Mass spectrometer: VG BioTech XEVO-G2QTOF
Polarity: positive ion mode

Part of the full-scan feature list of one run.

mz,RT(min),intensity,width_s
625.166,4.16,4.0e2,5
285.039,4.16,2.3e2,7
158.001,4.16,1.1e2,20
347.127,4.19,4.1e2,4
225.149,4.19,2.6e2,17
177.053,4.19,1.9e2,23
413.186,4.19,1.3e2,7
707.246,4.20,4.2e2,5
669.240,4.20,2.5e2,8
576.253,4.20,1.8e2,7
595.199,4.20,1.7e2,13
503.251,4.21,3.3e2,5
163.110,4.21,2.0e2,7
141.092,4.21,1.5e2,8
189.125,4.21,1.5e2,5
473.199,4.21,1.5e2,5
626.168,4.21,1.3e2,10
563.197,4.21,1.2e2,7
207.138,4.22,4.4e2,14
233.118,4.22,2.9e2,11
142.122,4.22,1.3e2,11
711.291,4.22,1.2e2,7
583.225,4.22,1.2e2,7
206.046,4.24,4.3e2,3
465.111,4.24,2.2e2,5
668.248,4.24,1.8e2,14
455.173,4.24,1.4e2,4
634.234,4.25,4.7e2,3
630.205,4.25,4.5e2,7
509.185,4.25,2.8e2,5
207.153,4.25,1.7e2,4
693.277,4.25,1.6e2,11
221.154,4.25,1.1e2,6
618.232,4.26,4.4e2,7
695.290,4.26,2.5e2,5
664.277,4.26,1.9e2,8
197.118,4.26,1.5e2,14
529.202,4.28,3.6e2,9
245.091,4.28,3.4e2,7
604.258,4.28,2.9e2,6
665.201,4.28,1.9e2,3
545.200,4.28,1.6e2,8
707.227,4.28,1.6e2,5
295.094,4.28,1.4e2,7
123.081,4.28,1.3e2,21
775.275,4.29,3.1e2,10
109.102,4.29,1.8e2,7
695.274,4.29,1.4e2,9
529.219,4.29,1.3e2,10
516.226,4.29,1.2e2,5
160.094,4.29,1.1e2,12
655.171,4.33,1.5e2,6
653.227,4.33,1.3e2,11
139.113,4.33,1.2e2,8
576.268,4.34,1.5e2,18
121.100,4.34,1.5e2,5
835.271,4.34,1.2e2,8
177.056,4.36,2.2e2,11
586.244,4.36,1.5e2,6
355.096,4.38,2.5e2,12
836.299,4.39,3.9e2,7
775.289,4.39,3.7e2,7
130.966,4.39,2.9e2,18
342.135,4.39,2.3e2,5
141.091,4.39,1.6e2,23
171.994,4.39,1.6e2,14
251.129,4.41,3.4e2,7
469.151,4.41,2.5e2,9
186.956,4.41,2.1e2,8
195.067,4.41,1.1e2,10
210.161,4.42,2.4e2,7
565.209,4.45,4.3e2,11
251.142,4.45,2.9e2,10
838.303,4.45,1.3e2,6
852.290,4.45,1.2e2,9
565.224,4.47,1.8e2,9
285.117,4.47,1.7e2,8
181.121,4.49,1.7e2,13
643.172,4.51,4.5e2,7
450.122,4.51,3.2e2,12
618.235,4.51,3.1e2,6
149.131,4.51,2.7e2,11
607.286,4.51,2.2e2,13
666.232,4.51,1.3e2,8
211.167,4.53,3.5e2,11
424.121,4.53,3.4e2,9
510.187,4.53,2.6e2,6
677.268,4.53,1.8e2,8
648.285,4.57,2.8e2,7
625.172,4.57,2.6e2,8
546.204,4.57,2.2e2,9
110.022,4.57,2.1e2,23
169.977,4.57,1.6e2,25
780.266,4.57,1.2e2,10
207.139,4.57,1.2e2,11
535.119,4.59,4.1e2,9
251.137,4.59,2.3e2,11
551.225,4.59,1.3e2,13
545.186,4.61,2.3e2,7
182.984,4.61,1.5e2,30
